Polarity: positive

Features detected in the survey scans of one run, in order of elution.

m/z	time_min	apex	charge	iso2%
771.420	3.33	3.3e3	-	-
907.222	3.33	3.3e3	-	-
756.017	3.33	3.2e3	-	-
907.022	3.33	3.1e3	-	-
713.724	3.33	2.9e3	3	-
803.185	3.33	2.4e3	-	-
766.856	3.34	7.6e3	-	-
952.636	3.34	6.7e3	-	-
769.794	3.34	6.2e3	-	-
713.945	3.34	5.2e3	-	-
944.178	3.34	4.9e3	-	-
705.730	3.34	4.5e3	-	-
939.513	3.34	4.4e3	-	-
850.161	3.34	3.6e3	-	-
708.470	3.34	3.4e3	-	-
944.401	3.34	3.3e3	-	-
773.058	3.34	2.8e3	-	-
819.355	3.34	2.6e3	-	-
706.885	3.34	2.6e3	-	-
712.375	3.34	2.5e3	-	-
598.355	3.34	1.2e4	1	-
664.744	3.34	4.9e3	-	-
604.695	3.34	3.9e3	-	-
846.670	3.34	3.5e3	-	-
942.393	3.34	2.9e3	-	-
642.656	3.34	2.4e3	-	-
772.438	3.35	1.6e4	1	-
592.368	3.35	1.4e4	1	-
714.643	3.35	1.1e4	-	-
952.852	3.35	4.3e3	-	-
746.357	3.35	2.9e3	3	-
895.415	3.35	2.8e3	-	-
715.150	3.35	2.5e3	-	-
240.150	3.35	1.6e4	-	-
732.449	3.35	5.9e3	1	-
574.355	3.35	5.6e3	-	-
746.521	3.35	3.6e3	-	-
556.348	3.35	3.3e3	-	-
821.953	3.35	3.0e3	-	-
895.817	3.35	3.0e3	-	-
896.024	3.35	2.9e3	-	-
282.903	3.35	2.8e3	-	-
942.522	3.35	2.4e3	-	-
725.166	3.36	3.9e3	-	-
797.328	3.36	2.4e3	-	-
759.565	3.36	4.0e3	-	-
821.413	3.36	3.1e3	-	-
704.581	3.36	2.6e3	-	-
870.422	3.36	2.5e3	-	-
257.135	3.37	3.1e3	-	-
703.268	3.37	2.5e3	-	-
998.808	3.37	5.9e3	-	-
998.936	3.38	3.7e3	-	-
341.130	3.38	2.5e3	-	-
255.010	3.38	2.5e3	-	-
724.986	3.38	4.2e3	-	-
951.181	3.38	3.2e3	-	-
950.941	3.39	4.0e3	-	-
431.194	3.39	3.6e3	-	-
730.561	3.39	2.9e3	-	-
839.453	3.39	2.7e3	-	-
898.231	3.39	2.5e3	-	-
463.143	3.40	1.8e4	1	35
126.128	3.40	1.5e4	-	-
447.387	3.40	1.4e4	-	-
933.239	3.40	1.1e4	-	-
526.128	3.40	8.6e3	-	-
335.171	3.40	4.4e3	-	-
429.394	3.40	3.7e3	-	-
377.183	3.41	1.9e4	1	32
933.121	3.41	1.7e4	-	-
991.435	3.41	1.6e4	-	-
427.666	3.41	1.6e4	-	-
855.372	3.41	1.3e4	1	91
389.211	3.41	7.7e3	-	-
532.141	3.41	4.1e3	-	-
797.428	3.41	3.4e3	-	-
528.128	3.41	3.0e3	-	-
993.683	3.41	2.9e3	-	-
991.564	3.41	1.0e4	-	-
881.059	3.41	7.8e3	-	-
693.597	3.41	3.6e3	-	-
835.006	3.41	3.5e3	-	-
922.616	3.41	2.7e3	-	-
933.057	3.42	1.9e4	-	-
257.979	3.42	3.4e3	-	-
932.887	3.42	1.5e4	-	-
933.942	3.42	3.5e3	-	-
760.577	3.42	2.8e3	-	-
881.609	3.42	2.8e3	-	-
203.063	3.43	1.1e4	-	-
115.963	3.43	2.5e3	-	-
758.427	3.43	6.8e3	-	-
718.437	3.43	3.9e3	-	-
992.253	3.44	4.2e3	-	-
721.181	3.45	3.3e3	-	-
721.303	3.46	2.7e3	-	-
811.200	3.46	2.5e3	-	-
775.716	3.47	1.3e4	-	-
775.857	3.47	6.5e3	-	-
724.202	3.47	4.6e3	-	-
759.561	3.47	3.0e3	-	-
839.451	3.47	2.4e3	-	-
904.496	3.47	1.8e4	-	-
835.304	3.47	1.3e4	-	-
904.659	3.47	1.1e4	-	-
772.444	3.47	7.8e3	-	-
986.539	3.47	6.7e3	-	-
835.456	3.47	4.7e3	1	-
592.368	3.47	3.7e3	-	-
726.328	3.47	3.1e3	-	-
750.460	3.48	1.3e4	1	-
678.628	3.48	1.1e4	-	-
574.358	3.48	6.9e3	1	-
229.143	3.48	5.2e3	-	-
986.999	3.48	2.7e3	-	-
732.453	3.48	8.8e3	-	-
304.247	3.48	7.0e3	-	-
229.139	3.48	5.3e3	-	-
881.222	3.48	4.3e3	-	-
777.144	3.48	3.2e3	-	-
782.565	3.48	3.1e3	-	-
638.710	3.48	2.6e3	-	-
907.903	3.49	2.4e3	-	-
331.209	3.50	7.8e3	-	-
257.975	3.50	3.8e3	-	-
255.010	3.50	2.6e3	-	-
98.983	3.51	3.1e3	-	-
769.696	3.51	2.5e3	-	-
426.190	3.52	1.9e4	-	-
748.446	3.52	1.1e4	-	-
239.966	3.52	7.9e3	-	-
441.183	3.52	6.6e3	-	-
241.976	3.52	2.5e3	-	-
689.879	3.53	9.1e3	3	-
828.050	3.53	8.4e3	-	-
827.656	3.53	6.4e3	-	-
828.253	3.53	5.4e3	-	-
675.542	3.53	4.4e3	3	-
827.452	3.53	3.6e3	-	-
675.373	3.53	3.5e3	3	-
703.571	3.53	3.5e3	-	-
827.853	3.53	8.7e3	-	-
690.378	3.53	6.9e3	-	-
689.709	3.53	4.2e3	1	-
126.990	3.53	3.6e3	-	-
787.829	3.53	3.0e3	-	-
761.589	3.53	2.5e3	-	-
193.131	3.54	2.5e3	-	-
712.045	3.55	6.3e3	3	-
185.115	3.56	4.1e3	-	-
648.765	3.56	4.0e3	2	-
769.148	3.57	2.4e3	-	-
828.056	3.57	5.7e3	-	-
208.943	3.58	4.2e3	-	-
760.574	3.59	4.5e3	-	-
282.907	3.59	2.8e3	-	-
695.881	3.60	1.1e4	2	-
613.343	3.60	3.8e3	-	-
894.524	3.60	3.1e3	-	-
476.906	3.60	6.4e3	3	-
714.856	3.60	4.5e3	2	-
706.872	3.61	5.4e3	2	-
236.168	3.61	5.3e3	-	-
742.426	3.61	2.7e3	-	-
144.982	3.61	2.5e3	-	-
149.060	3.62	1.2e4	-	-
217.104	3.62	3.3e3	-	-
371.264	3.62	3.1e3	-	-
118.065	3.62	7.7e3	-	-
295.049	3.62	3.5e3	-	-
703.570	3.63	4.4e3	-	-
720.455	3.63	4.3e3	1	-
758.752	3.63	3.1e3	-	-
574.359	3.63	1.8e4	1	19
126.989	3.63	3.8e3	-	-
257.979	3.64	4.1e3	-	-
312.152	3.64	3.8e3	-	-
771.749	3.64	3.4e3	-	-
272.933	3.64	7.6e3	-	-
771.920	3.64	4.3e3	-	-
199.188	3.64	3.7e3	-	-
759.574	3.64	3.2e3	-	-
926.107	3.64	2.8e3	-	-
273.955	3.65	3.9e3	-	-
126.994	3.65	3.5e3	-	-
234.206	3.65	3.3e3	-	-
768.254	3.65	2.7e3	-	-
298.044	3.66	3.4e3	-	-
278.027	3.66	2.5e3	-	-
759.563	3.66	4.6e3	-	-
218.974	3.66	3.1e3	-	-
782.573	3.67	3.2e3	-	-
218.151	3.67	4.1e3	-	-
799.265	3.67	3.8e3	-	-
799.430	3.67	3.3e3	-	-
282.903	3.67	2.8e3	-	-
958.925	3.67	2.4e3	-	-
298.040	3.68	3.1e3	-	-
540.353	3.68	1.4e4	1	17
